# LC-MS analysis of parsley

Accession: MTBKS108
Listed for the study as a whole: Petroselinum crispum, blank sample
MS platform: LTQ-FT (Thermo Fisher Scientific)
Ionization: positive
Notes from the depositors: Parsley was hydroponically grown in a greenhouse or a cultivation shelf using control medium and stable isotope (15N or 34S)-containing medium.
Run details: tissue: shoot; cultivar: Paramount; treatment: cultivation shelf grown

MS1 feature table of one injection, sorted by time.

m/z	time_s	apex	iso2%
682.703	696	3.7e4	-
601.768	698	1.3e5	-
1120.610	698	1.3e5	-
685.730	698	9.4e4	-
769.691	698	7.7e4	-
368.603	698	7.3e4	-
425.310	698	7.0e4	-
1343.878	698	6.8e4	-
433.846	698	6.4e4	-
796.702	698	6.0e4	-
1118.866	698	5.2e4	-
800.683	698	4.6e4	-
628.779	700	1.1e5	-
517.807	700	8.7e4	-
502.655	700	6.9e4	-
302.988	702	9.4e4	-
728.753	702	3.7e4	-
306.950	703	9.1e4	-
222.988	705	1.3e5	-
222.987	705	7.3e4	-
393.982	705	5.7e4	-
591.038	706	1.3e5	-
614.355	706	1.2e5	-
369.057	706	1.1e5	-
552.920	706	1.0e5	-
789.877	706	6.5e4	-
553.083	706	6.3e4	-
705.186	706	5.9e4	-
185.031	706	5.1e4	-
406.054	706	4.8e4	-
185.032	706	4.7e4	-
356.026	706	4.3e4	-
222.028	706	3.7e4	-
331.101	708	9.8e4	-
222.029	708	8.3e4	-
564.145	708	6.9e4	-
565.105	708	5.9e4	-
527.149	709	9.0e4	-
502.649	709	7.5e4	-
813.299	709	5.7e4	-
309.058	709	5.0e4	-
394.937	709	4.5e4	-
614.341	711	1.2e5	-
489.193	711	1.2e5	-
552.909	711	1.0e5	-
330.142	711	4.0e4	-
651.245	715	8.9e4	-
1070.317	715	7.9e4	-
502.632	715	4.7e4	-
1179.413	717	1.2e5	-
418.155	717	1.1e5	-
552.887	717	8.8e4	-
691.105	717	7.8e4	-
148.060	717	6.0e4	-
502.625	717	5.9e4	-
543.132	719	1.3e5	-
614.305	719	6.2e4	-
691.090	719	5.6e4	-
726.266	719	5.6e4	-
552.877	719	5.3e4	-
614.294	719	4.9e4	-
960.304	719	4.5e4	-
552.869	719	4.5e4	-
552.865	719	4.5e4	-
789.823	719	3.9e4	-
148.060	720	8.8e4	-
295.113	720	8.0e4	-
388.145	720	6.2e4	-
258.110	722	6.5e4	-
504.156	722	4.7e4	-
328.124	724	5.2e4	-
502.617	724	3.9e4	-
491.180	725	5.5e4	-
330.139	729	1.2e5	-
564.213	730	8.9e4	-
345.139	732	6.4e4	-
455.116	736	9.9e4	-
221.041	738	8.1e4	-
502.631	738	5.6e4	-
413.105	738	4.9e4	-
614.309	738	3.7e4	-
221.042	740	1.3e5	-
614.331	740	1.0e5	-
552.903	740	9.1e4	-
691.123	740	8.3e4	-
502.637	740	6.2e4	-
789.853	740	5.1e4	-
1382.199	740	4.5e4	-
394.933	740	3.9e4	-
552.893	742	9.1e4	-
689.270	744	1.3e5	10
522.202	744	1.3e5	-
281.063	744	4.5e4	-
866.333	744	4.5e4	-
441.100	744	4.4e4	-
996.362	744	4.0e4	-
1105.777	744	3.9e4	-
362.165	744	3.8e4	-
545.148	744	3.7e4	-
947.285	744	3.7e4	-
507.192	745	9.9e4	-
614.338	745	9.4e4	-
723.196	745	5.6e4	28
502.642	745	4.9e4	-
667.229	747	9.9e4	-
505.176	747	6.2e4	-
343.123	747	4.4e4	-
657.244	751	8.5e4	-
659.260	753	6.5e4	-
857.253	753	3.8e4	-
353.084	755	1.2e5	8
1189.434	757	1.4e5	20
315.128	757	5.5e4	-
351.069	763	8.5e4	6
693.185	765	9.5e4	-
594.260	765	4.3e4	-
783.216	768	1.2e5	-
503.208	768	9.3e4	-
774.323	768	6.3e4	-
1409.430	768	4.0e4	-
614.326	770	8.5e4	-
502.635	770	5.0e4	-
614.337	772	1.3e5	-
552.905	772	1.1e5	-
691.127	772	1.0e5	-
1117.387	772	9.2e4	-
867.238	772	8.0e4	-
394.932	772	4.8e4	-
1109.385	772	4.6e4	-
425.314	772	4.1e4	-
368.603	772	4.0e4	-
460.751	772	3.7e4	-
523.187	774	1.3e5	5
525.121	774	1.2e5	10
388.181	774	1.2e5	-
1198.413	774	1.1e5	-
1189.407	774	1.1e5	-
289.092	774	8.3e4	-
363.069	774	7.5e4	-
381.074	774	7.1e4	-
789.858	774	6.7e4	-
829.282	774	5.7e4	-
361.134	774	5.7e4	-
1279.440	774	5.5e4	-
1382.210	774	5.3e4	-
1027.858	774	4.9e4	-
1125.872	774	4.7e4	-
1189.909	774	4.1e4	-
1108.381	777	7.4e4	-
1009.345	777	6.7e4	-
1105.780	777	3.9e4	-
649.199	777	3.7e4	-
811.271	778	1.1e5	-
614.348	778	1.0e5	-
552.915	778	9.0e4	-
502.651	778	6.1e4	-
1288.947	778	3.9e4	-
691.116	780	9.3e4	-
1369.974	780	6.0e4	-
1122.359	780	5.5e4	-
707.221	780	4.4e4	-
614.328	781	1.1e5	-
1127.637	781	5.8e4	-
789.842	781	5.7e4	-
1190.411	781	5.3e4	-
614.314	783	9.6e4	-
1199.415	783	6.4e4	-
800.303	783	4.3e4	-
1353.996	783	3.7e4	-
1343.879	783	3.7e4	-
614.303	785	1.0e5	-
552.879	785	9.2e4	-
687.174	785	7.9e4	-
504.192	785	5.2e4	-
1288.444	785	4.6e4	-
1209.354	785	4.1e4	-
522.203	787	1.1e5	-
490.177	787	8.9e4	-
1029.291	787	6.3e4	-
684.256	787	6.2e4	-
1228.368	787	4.4e4	-
1047.302	789	1.1e5	17
885.248	789	1.0e5	12
614.292	789	8.9e4	-
552.866	789	7.4e4	-
594.260	789	7.3e4	-
864.319	789	4.5e4	-
502.600	789	4.3e4	-
545.131	789	3.9e4	-
1206.433	789	3.8e4	-
691.101	791	8.5e4	-
552.884	791	7.9e4	-
502.623	791	5.8e4	-
789.827	791	5.1e4	-
1386.498	791	4.3e4	46
1227.364	793	7.2e4	-
723.170	793	6.1e4	-
1054.317	793	5.3e4	-
541.141	793	4.8e4	-
552.872	795	6.9e4	-
783.217	797	9.7e4	11
883.257	797	5.8e4	-
502.637	797	4.5e4	-
738.151	799	6.6e4	-
712.199	799	6.0e4	-
193.070	803	4.3e4	-
263.015	803	3.7e4	-
385.134	805	1.1e5	-
193.071	805	5.7e4	-
588.098	805	5.5e4	-
630.109	807	8.2e4	-
193.070	807	5.3e4	-
601.155	807	4.6e4	-
614.321	810	6.2e4	-
725.192	814	4.5e4	-
691.092	814	3.8e4	-
487.069	820	1.2e5	-
605.132	820	3.8e4	-
614.345	826	5.9e4	-
473.090	826	4.4e4	-
649.159	826	4.2e4	-
591.153	827	8.8e4	-
885.248	829	1.3e5	-
459.111	829	1.3e5	-
475.074	829	7.2e4	-
193.070	829	6.1e4	-
753.206	829	5.5e4	-
474.067	829	5.2e4	-
256.082	829	5.0e4	-
522.203	831	1.3e5	-
643.148	831	8.0e4	-
864.319	831	7.5e4	-
385.134	831	4.9e4	-
683.143	833	1.2e5	-
624.234	833	8.3e4	-
679.206	833	4.4e4	-
638.214	834	1.1e5	-
691.106	834	8.7e4	-
552.882	834	7.3e4	-
299.133	834	7.1e4	-
739.249	834	5.3e4	-
305.027	834	4.3e4	-
789.828	834	4.1e4	-
691.118	836	1.3e5	-
552.898	836	1.3e5	-
962.245	836	1.3e5	-
614.317	836	1.1e5	-
552.890	836	1.0e5	-
339.092	836	9.4e4	-
518.464	836	8.9e4	-
613.159	836	8.8e4	-
675.750	836	8.8e4	-
502.636	836	8.3e4	-
1382.181	836	7.6e4	-
789.845	836	7.5e4	-
502.628	836	6.6e4	-
307.083	836	6.3e4	-
519.587	836	5.7e4	-
921.479	836	5.4e4	-
450.506	836	5.4e4	-
479.851	836	5.1e4	-
480.492	836	5.0e4	-
394.931	836	5.0e4	-
460.749	836	4.9e4	-
456.171	836	4.9e4	-
416.212	836	4.8e4	-
481.779	836	4.8e4	-
812.259	836	4.7e4	-
520.715	836	4.5e4	-
177.039	836	4.4e4	-
394.926	836	4.0e4	-
561.634	836	3.9e4	-
368.598	836	3.8e4	-
480.813	836	3.8e4	-
843.097	837	1.4e5	-
964.826	837	1.4e5	-
691.132	837	1.4e5	-
519.212	837	1.3e5	-
574.154	837	1.3e5	-
552.907	837	1.3e5	-
614.741	837	1.2e5	-
561.196	837	1.1e5	-
967.421	837	1.1e5	-
560.322	837	1.1e5	-
516.974	837	1.1e5	-
630.180	837	1.1e5	-
612.647	837	1.0e5	-
1120.613	837	1.0e5	-
677.022	837	9.9e4	-
562.073	837	9.8e4	-
482.107	837	9.7e4	-
747.089	837	9.2e4	-
959.678	837	9.2e4	-
481.134	837	9.0e4	-
1124.114	837	9.0e4	-
673.222	837	8.9e4	-
502.645	837	8.3e4	-
1122.360	837	8.1e4	-
518.838	837	7.9e4	-
789.864	837	7.5e4	-
847.067	837	7.5e4	-
1127.638	837	7.4e4	-
563.835	837	7.1e4	-
839.164	837	6.9e4	-
613.692	837	6.9e4	-
846.072	837	6.5e4	-
518.090	837	6.4e4	-
483.722	837	6.2e4	-
750.186	837	5.9e4	-
1125.872	837	5.8e4	-
414.196	837	5.6e4	-
1353.998	837	5.4e4	-
671.964	837	5.4e4	-
460.759	837	5.3e4	-
674.484	837	5.2e4	-
394.936	837	5.1e4	-
425.317	837	5.0e4	-
368.608	837	5.0e4	-
615.793	837	4.7e4	-
483.072	837	4.6e4	-
560.759	837	4.4e4	-
516.232	837	4.4e4	-
520.339	837	4.2e4	-
562.512	837	4.0e4	-
840.144	837	3.8e4	-
957.126	837	3.7e4	-
233.059	837	3.7e4	-
480.171	837	3.6e4	-
394.944	837	3.6e4	-
750.205	839	1.3e5	-
502.213	839	1.1e5	-
614.359	839	1.1e5	-
748.644	839	9.3e4	-
386.202	839	8.9e4	-
552.928	839	8.2e4	-
326.144	839	7.5e4	-
610.567	839	7.2e4	-
736.207	839	7.1e4	-
564.720	839	5.9e4	-
1348.917	839	5.6e4	-
390.139	839	5.5e4	-
1343.880	839	5.4e4	-
502.663	839	5.3e4	-
845.077	839	5.2e4	-
552.937	839	5.2e4	-
966.121	839	5.1e4	-
559.451	839	5.0e4	-
398.202	839	4.9e4	-
482.102	839	4.9e4	-
751.772	839	4.8e4	-
841.126	839	4.7e4	-
356.191	839	4.6e4	-
1129.407	839	4.0e4	-
354.176	839	3.7e4	-
546.196	841	7.2e4	-
307.079	841	6.7e4	-
1105.764	841	5.8e4	-
460.202	841	3.7e4	-
423.090	844	9.6e4	-
691.144	847	6.3e4	-
627.117	847	3.9e4	-
242.989	849	1.3e5	-
322.113	849	5.5e4	-
388.181	849	4.6e4	-
512.118	849	4.3e4	-
614.353	850	7.1e4	-
552.919	850	6.3e4	-
502.654	850	3.8e4	-
575.181	852	4.7e4	-
789.870	852	3.6e4	-
237.060	856	1.1e5	-
237.060	856	7.0e4	-
592.208	856	4.9e4	-
222.061	856	4.0e4	-
564.177	858	6.8e4	-
601.069	858	5.0e4	-
614.329	862	5.3e4	-
552.898	862	4.5e4	-
723.196	871	6.1e4	-
247.057	871	3.8e4	-
605.137	873	4.4e4	-
382.082	873	4.4e4	-
247.057	875	1.0e5	10
614.319	875	6.5e4	-
455.152	875	5.7e4	-
552.890	875	5.6e4	-
691.105	875	4.1e4	-
751.227	875	3.7e4	-
247.058	879	1.3e5	7
444.156	881	1.1e5	-
230.989	881	4.5e4	-
691.135	883	5.6e4	-
340.109	883	5.1e4	-
579.249	883	4.3e4	-
502.644	883	3.8e4	-
360.150	885	1.3e5	-
614.343	885	6.7e4	-
701.153	885	4.6e4	-
573.106	887	1.2e5	9
601.137	887	7.6e4	-
